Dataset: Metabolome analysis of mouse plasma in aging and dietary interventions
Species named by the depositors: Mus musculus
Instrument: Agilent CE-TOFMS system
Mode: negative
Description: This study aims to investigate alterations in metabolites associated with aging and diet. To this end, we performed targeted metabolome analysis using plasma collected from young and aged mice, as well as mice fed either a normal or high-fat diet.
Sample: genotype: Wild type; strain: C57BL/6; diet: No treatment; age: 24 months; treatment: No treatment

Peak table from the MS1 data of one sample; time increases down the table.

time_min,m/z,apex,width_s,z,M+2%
17.58,60.900,2.6e3,7,-,-
17.58,61.273,2.3e3,4,-,-
17.58,118.807,1.6e3,5,-,-
17.62,60.185,6.6e3,7,-,-
17.64,59.860,8.6e3,5,-,-
17.64,60.167,7.0e3,6,-,-
17.64,118.928,1.8e3,3,-,-
17.64,118.756,1.7e3,11,-,-
17.65,60.809,2.8e3,7,-,-
17.65,61.282,2.2e3,4,-,-
17.65,144.996,1.7e3,33,-,-
17.66,58.723,4.5e3,6,-,-
17.66,60.927,2.5e3,7,-,-
17.66,61.255,2.1e3,7,-,-
17.66,121.843,1.5e3,7,-,-
17.67,60.709,3.1e3,9,-,-
17.68,60.148,7.9e3,9,-,-
17.68,121.196,2.3e3,6,-,-
17.69,58.942,4.6e3,6,-,-
17.69,120.563,3.7e3,7,-,-
17.69,120.741,3.3e3,14,-,-
17.69,121.690,1.6e3,3,-,-
17.70,92.191,4.2e3,22,-,-
17.71,92.148,8.8e3,7,-,-
17.71,61.793,1.5e3,4,-,-
17.72,59.983,1.3e4,23,-,-
17.72,92.133,9.2e3,19,-,-
17.74,59.980,1.3e4,21,-,-
17.74,120.652,3.4e3,7,-,-
17.75,121.658,1.6e3,5,-,-
17.76,58.972,4.3e3,11,-,-
17.78,118.376,2.0e3,7,-,-
17.79,121.824,1.6e3,5,-,-
17.80,61.300,2.1e3,6,-,-
17.81,121.356,2.0e3,5,-,-
17.81,118.928,1.9e3,6,-,-
17.86,61.414,1.8e3,7,-,-
17.86,61.678,1.6e3,4,-,-
17.86,121.767,1.4e3,7,-,-
17.87,120.294,5.6e3,5,-,-
17.87,682.020,1.9e3,33,-,-
17.88,121.138,2.9e3,6,-,-
17.89,120.626,3.4e3,7,-,-
17.90,92.583,1.5e3,6,-,-
17.91,60.094,9.5e3,4,-,-
17.91,120.780,2.9e3,5,-,-
17.91,94.991,1.5e3,29,-,-
17.92,59.914,8.0e3,9,-,-
17.92,118.566,1.9e3,3,-,-
17.94,118.117,2.0e3,8,-,-
17.94,106.022,1.8e3,28,-,-
17.97,118.807,1.8e3,9,-,-
17.97,106.018,1.7e3,3,-,-
17.98,60.964,2.5e3,7,-,-
18.00,96.970,1.9e3,5,-,-
18.01,60.185,6.8e3,16,-,-
18.01,61.359,2.0e3,3,-,-
18.02,120.448,4.3e3,4,-,-
18.02,61.556,1.6e3,3,-,-
18.04,60.719,3.3e3,6,-,-
18.05,61.337,2.0e3,5,-,-
18.05,118.959,1.8e3,16,-,-
18.07,61.090,3.2e3,23,-,-
18.07,61.191,2.6e3,5,-,-
18.07,121.651,1.7e3,5,-,-
18.07,118.870,1.6e3,5,-,-
18.07,294.976,1.5e3,5,-,-
18.08,58.897,4.0e3,5,-,-
18.08,61.656,1.6e3,10,-,-
18.08,61.683,1.5e3,5,-,-
18.09,59.941,7.6e3,5,-,-
18.10,120.601,3.6e3,3,-,-
18.11,61.236,2.2e3,3,-,-
18.11,77.022,2.0e3,8,-,-
18.11,61.629,1.6e3,7,-,-
18.13,61.346,2.0e3,5,-,-
18.14,119.651,1.2e4,7,-,-
18.14,61.186,2.4e3,6,-,-
18.14,121.702,1.6e3,5,-,-
18.15,60.429,4.3e3,5,-,-
18.15,144.992,2.0e3,42,-,-
18.16,60.728,3.0e3,5,-,-
18.16,118.142,2.0e3,6,-,-
18.16,121.484,1.7e3,3,-,-
18.17,194.984,2.0e3,57,-,-
18.18,60.121,8.8e3,5,-,-
18.18,118.237,2.1e3,5,-,-
18.19,60.846,2.7e3,8,-,-
18.19,118.180,2.2e3,4,-,-
18.19,137.044,1.7e3,12,-,-
18.19,92.505,1.6e3,5,-,-
18.20,60.569,3.6e3,5,-,-
18.20,61.537,1.7e3,7,-,-
18.21,60.167,7.0e3,25,-,-
18.21,120.282,5.7e3,7,-,-
18.21,91.037,2.0e3,9,-,-
18.21,61.638,1.6e3,7,-,-
18.23,118.414,1.9e3,3,-,-
18.23,94.992,1.5e3,23,-,-
18.24,61.122,2.8e3,5,-,-
18.25,120.569,3.8e3,5,-,-
18.26,124.036,1.9e3,9,-,-
18.27,119.689,1.2e4,8,-,-
18.27,118.307,2.2e3,5,-,-
18.28,92.148,9.0e3,5,-,-
18.28,121.138,3.0e3,7,-,-
18.28,157.122,1.7e3,15,-,-
18.29,58.968,4.3e3,7,-,-
18.29,144.997,1.5e3,5,-,-
18.30,61.346,2.1e3,5,-,-
18.33,119.803,1.1e4,6,-,-
18.33,58.866,4.2e3,9,-,-
18.33,58.560,3.1e3,5,-,-
18.33,61.236,2.4e3,9,-,-
18.33,118.693,1.7e3,5,-,-
18.33,61.610,1.7e3,7,-,-
18.33,155.005,1.6e3,25,-,-
18.34,92.133,8.4e3,4,-,-
18.34,106.021,1.8e3,28,-,-
18.36,92.163,4.6e3,4,-,-
18.36,118.896,1.8e3,5,-,-
18.36,118.591,1.8e3,4,-,-
18.39,92.247,3.4e3,7,-,-
18.39,61.091,3.3e3,17,-,-
18.39,61.601,1.7e3,9,-,-
18.40,137.048,1.7e3,17,-,-
18.43,61.113,2.9e3,9,-,-
18.43,682.021,1.8e3,17,-,-
18.44,92.191,4.4e3,23,-,-
18.44,123.992,2.1e3,27,-,-
18.45,59.797,1.0e4,5,-,-
18.45,60.954,2.5e3,6,-,-
18.45,75.980,2.4e3,193,-,-
18.45,121.343,1.9e3,5,-,-
18.45,118.965,1.7e3,7,-,-
18.46,60.167,7.0e3,37,-,-
18.46,120.422,4.7e3,5,-,-
18.46,120.933,2.6e3,5,-,-
18.46,61.473,1.7e3,5,-,-
18.46,194.989,1.6e3,9,-,-
18.47,58.915,4.0e3,7,-,-
18.47,60.610,3.5e3,7,-,-
18.47,121.600,1.7e3,5,-,-
18.47,121.638,1.6e3,4,-,-
18.48,61.095,3.1e3,7,-,-
18.51,61.766,1.4e3,8,-,-
18.54,124.035,1.7e3,7,-,-
18.55,58.972,4.3e3,8,-,-
18.55,73.030,1.5e3,45,-,-
18.57,119.963,7.0e3,3,-,-
18.57,120.844,2.9e3,10,-,-
18.58,121.535,1.8e3,6,-,-
18.58,96.974,1.7e3,29,-,-
18.59,124.040,1.6e3,7,-,-
18.60,60.320,5.2e3,6,-,-
18.60,118.756,1.7e3,6,-,-
18.61,58.616,3.8e3,5,-,-
18.61,118.401,2.1e3,5,-,-
18.63,121.792,1.5e3,5,-,-
18.64,59.883,8.5e3,6,-,-
18.64,120.946,2.4e3,5,-,-
18.64,121.254,2.3e3,3,-,-
18.65,120.461,4.3e3,6,-,-
18.65,77.994,3.2e3,130,-,-
18.65,58.562,3.1e3,5,-,-
18.66,60.203,6.3e3,4,-,-
18.66,120.614,3.7e3,8,-,-
18.66,61.469,1.9e3,6,-,-
18.67,59.983,1.4e4,17,-,-
18.67,60.556,3.8e3,8,-,-
18.68,61.774,1.6e3,11,-,-
18.69,59.770,1.1e4,7,-,-
18.69,119.976,7.0e3,7,-,-
18.69,118.275,2.3e3,5,-,-
18.69,61.327,2.1e3,11,-,-
18.69,118.515,2.0e3,6,-,-
18.69,61.711,1.6e3,6,-,-
18.70,60.089,1.0e4,4,-,-
18.70,92.134,9.1e3,11,-,-
18.70,120.275,5.6e3,7,-,-
18.70,61.113,2.8e3,10,-,-
18.73,61.738,1.5e3,5,-,-
18.74,92.337,2.6e3,9,-,-
18.74,118.225,2.1e3,6,-,-
18.74,118.300,2.1e3,9,-,-
18.75,118.617,1.9e3,5,-,-
18.76,60.122,8.8e3,5,-,-
18.76,59.879,8.5e3,5,-,-
18.76,58.714,4.1e3,5,-,-
18.77,61.601,1.7e3,7,-,-
18.77,294.982,1.5e3,55,-,-
18.79,61.091,3.2e3,29,-,-
18.79,120.806,3.0e3,7,-,-
18.79,61.355,2.0e3,4,-,-
18.80,121.170,2.6e3,6,-,-
18.82,121.446,1.9e3,11,-,-
18.82,77.023,1.9e3,10,-,-
18.82,123.991,1.8e3,13,-,-
18.82,121.670,1.6e3,7,-,-
18.82,121.761,1.6e3,6,-,-
18.83,58.736,4.1e3,5,-,-
18.83,91.035,2.3e3,6,-,-
18.84,58.812,4.1e3,7,-,-
18.84,60.909,2.9e3,6,-,-
18.84,96.970,1.9e3,18,-,-
18.84,124.040,1.7e3,9,-,-
18.86,59.842,9.2e3,4,-,-
18.86,92.148,8.5e3,5,-,-
18.86,59.919,8.0e3,6,-,-
18.86,60.814,2.8e3,5,-,-
18.86,96.974,1.7e3,9,-,-
18.88,62.029,2.3e3,6,-,-
18.88,121.702,1.6e3,7,-,-
18.88,121.831,1.6e3,9,-,-
18.89,60.474,4.1e3,5,-,-
18.90,60.185,6.9e3,33,-,-
18.90,120.301,5.3e3,5,-,-
18.92,58.910,4.1e3,5,-,-
18.93,118.573,1.8e3,6,-,-
18.94,120.174,7.9e3,9,-,-
18.94,60.208,6.3e3,3,-,-
18.94,120.512,4.1e3,5,-,-
18.94,60.896,2.6e3,6,-,-
18.94,144.992,2.3e3,19,-,-
18.94,137.040,1.6e3,7,-,-
18.95,60.329,5.1e3,5,-,-
18.95,121.427,1.9e3,5,-,-
18.95,682.013,1.7e3,7,-,-
18.96,61.514,1.8e3,7,-,-
18.96,61.615,1.8e3,6,-,-
18.96,121.856,1.5e3,5,-,-
18.97,58.973,4.5e3,6,-,-
18.97,118.325,2.1e3,5,-,-
18.98,118.769,1.7e3,5,-,-
18.99,60.415,4.5e3,5,-,-
18.99,682.022,1.7e3,20,-,-
19.00,96.974,1.7e3,5,-,-
19.02,121.484,2.1e3,5,-,-
19.03,92.292,2.9e3,6,-,-
19.03,60.755,2.9e3,8,-,-
19.03,61.200,2.4e3,6,-,-
19.04,60.855,2.7e3,5,-,-
19.04,118.073,2.0e3,8,-,-
19.04,121.612,1.7e3,4,-,-
19.05,61.118,3.0e3,8,-,-
19.05,106.022,2.0e3,35,-,-
19.05,61.409,1.9e3,7,-,-
19.05,144.996,1.5e3,4,-,-
19.06,59.671,1.4e4,7,-,-
19.06,92.148,8.8e3,8,-,-
19.06,92.214,3.6e3,7,-,-
19.06,121.138,2.8e3,4,-,-
19.07,120.614,3.6e3,4,-,-
19.07,134.044,2.3e3,15,-,-
19.09,120.652,3.4e3,5,-,-
19.09,120.799,3.1e3,6,-,-
19.09,194.984,1.9e3,31,-,-
19.09,89.022,1.5e3,49,-,-
19.09,61.802,1.5e3,5,-,-
19.10,60.113,8.6e3,11,-,-
19.10,94.992,1.6e3,46,-,-
19.13,60.167,6.8e3,8,-,-
19.13,60.650,3.3e3,7,-,-
19.13,60.909,2.7e3,9,-,-
19.14,58.639,3.9e3,6,-,-
19.14,134.048,2.2e3,5,-,-
19.14,118.959,2.0e3,5,-,-
19.16,121.330,2.2e3,7,-,-
19.17,60.094,9.6e3,7,-,-
19.17,120.876,2.8e3,7,-,-
19.17,118.079,1.9e3,5,-,-
19.18,118.553,2.0e3,6,-,-
19.19,61.168,2.4e3,6,-,-
19.19,118.820,1.8e3,6,-,-
19.22,58.892,3.9e3,5,-,-
19.22,144.997,1.6e3,4,-,-
19.23,92.148,8.8e3,6,-,-
19.23,60.365,4.9e3,10,-,-
19.24,60.737,3.1e3,6,-,-
19.24,120.838,2.8e3,7,-,-
19.24,118.376,2.0e3,6,-,-
19.25,120.557,3.9e3,5,-,-
19.25,144.992,1.8e3,7,-,-
19.25,121.825,1.5e3,4,-,-
19.26,61.715,1.5e3,5,-,-
19.27,60.393,4.5e3,6,-,-
19.28,119.989,6.5e3,8,-,-
19.28,60.800,2.8e3,3,-,-
19.29,60.623,3.5e3,9,-,-
19.29,62.030,2.3e3,11,-,-
19.29,61.747,1.6e3,7,-,-
19.29,121.875,1.4e3,5,-,-
19.31,120.174,7.9e3,12,-,-
19.31,118.528,2.0e3,7,-,-
19.31,121.446,1.9e3,8,-,-
19.31,118.105,1.9e3,5,-,-
19.32,120.435,4.5e3,5,-,-
19.33,60.864,2.7e3,7,-,-
19.34,118.851,1.7e3,3,-,-
19.35,60.185,6.8e3,19,-,-
19.35,123.990,2.0e3,26,-,-
19.36,60.167,7.2e3,13,-,-
19.36,92.192,4.1e3,47,-,-
19.36,60.574,3.8e3,5,-,-
19.36,150.044,1.4e3,145,-,-
19.37,60.420,4.6e3,10,-,-
19.37,60.596,3.8e3,5,-,-
19.38,682.023,1.9e3,24,-,-
19.38,137.048,1.8e3,11,-,-
19.38,77.023,1.6e3,10,-,-
19.38,144.997,1.6e3,7,-,-
19.39,137.044,1.6e3,14,-,-
19.41,60.655,3.3e3,13,-,-
19.41,61.255,2.1e3,6,-,-
19.42,60.275,5.5e3,5,-,-
19.42,92.214,3.8e3,4,-,-
19.42,60.855,2.7e3,5,-,-
19.42,144.991,2.1e3,5,-,-
19.43,58.910,4.1e3,5,-,-
19.44,60.149,7.6e3,11,-,-
19.44,60.185,6.8e3,11,-,-
19.44,61.090,3.2e3,15,-,-
19.44,118.965,1.9e3,9,-,-
19.44,117.986,1.8e3,3,-,-
19.45,59.779,1.1e4,5,-,-
19.45,96.974,1.9e3,101,-,-
19.45,118.446,1.9e3,6,-,-
19.45,106.018,1.6e3,5,-,-
19.46,118.794,1.8e3,7,-,-
19.46,123.986,1.8e3,5,-,-
19.46,118.832,1.6e3,5,-,-
19.47,60.601,3.5e3,5,-,-
19.47,118.883,1.7e3,8,-,-
19.48,119.650,1.3e4,7,-,-
19.48,120.601,3.6e3,7,-,-
19.48,61.209,2.3e3,6,-,-
19.49,121.273,2.2e3,5,-,-
19.49,61.427,1.8e3,5,-,-
19.51,59.744,1.2e4,7,-,-
19.51,59.826,9.7e3,6,-,-
19.51,60.347,5.0e3,3,-,-
19.52,77.023,2.2e3,10,-,-
19.52,92.527,1.8e3,7,-,-
19.52,89.025,1.7e3,34,-,-
19.52,61.852,1.5e3,4,-,-
19.54,120.857,2.9e3,4,-,-
19.55,682.023,2.0e3,14,-,-
19.56,118.661,1.9e3,7,-,-
19.57,60.723,3.1e3,5,-,-
19.58,119.722,1.1e4,3,-,-
19.58,92.163,4.9e3,14,-,-
19.58,61.114,2.8e3,7,-,-
19.59,58.910,3.9e3,6,-,-
19.61,58.821,4.1e3,9,-,-
19.61,123.990,1.7e3,6,-,-
19.62,60.293,5.7e3,5,-,-
19.63,60.546,4.0e3,5,-,-
19.64,118.414,2.0e3,10,-,-
19.65,121.317,2.1e3,7,-,-
19.65,121.599,1.8e3,7,-,-
19.66,120.244,5.9e3,4,-,-
19.67,60.864,2.8e3,7,-,-
19.68,119.772,9.9e3,15,-,-
19.68,137.048,1.4e3,5,-,-
19.69,60.297,5.6e3,6,-,-
19.69,120.665,3.5e3,5,-,-
19.69,118.376,2.0e3,5,-,-
19.69,61.519,1.8e3,8,-,-
19.71,118.458,2.1e3,4,-,-
19.72,144.997,1.9e3,16,-,-
19.74,61.090,3.2e3,9,-,-
19.74,118.730,1.7e3,5,-,-
19.75,59.983,1.3e4,21,-,-
19.75,60.293,5.4e3,4,-,-
19.75,61.359,2.0e3,7,-,-
19.75,194.984,2.0e3,17,-,-
19.75,123.990,1.9e3,17,-,-
19.75,96.970,1.9e3,10,-,-
19.76,58.972,4.4e3,11,-,-
19.76,124.036,1.8e3,13,-,-
19.76,121.754,1.6e3,12,-,-
19.77,294.982,1.5e3,97,-,-
19.78,119.689,1.2e4,7,-,-
19.78,58.732,4.2e3,6,-,-
19.78,121.632,1.8e3,8,-,-
19.80,120.174,7.7e3,5,-,-
19.80,60.537,3.9e3,6,-,-
19.80,106.022,1.8e3,47,-,-
19.80,61.592,1.6e3,3,-,-
19.80,137.048,1.6e3,15,-,-
19.81,118.877,1.7e3,5,-,-
19.81,121.882,1.5e3,11,-,-
19.83,58.839,4.0e3,7,-,-
19.83,60.800,2.9e3,6,-,-
19.83,134.044,2.6e3,102,-,-
19.85,60.230,6.0e3,7,-,-
19.85,58.564,3.4e3,4,-,-
19.85,60.954,2.6e3,5,-,-
19.85,194.989,1.7e3,6,-,-
19.86,59.842,9.2e3,6,-,-
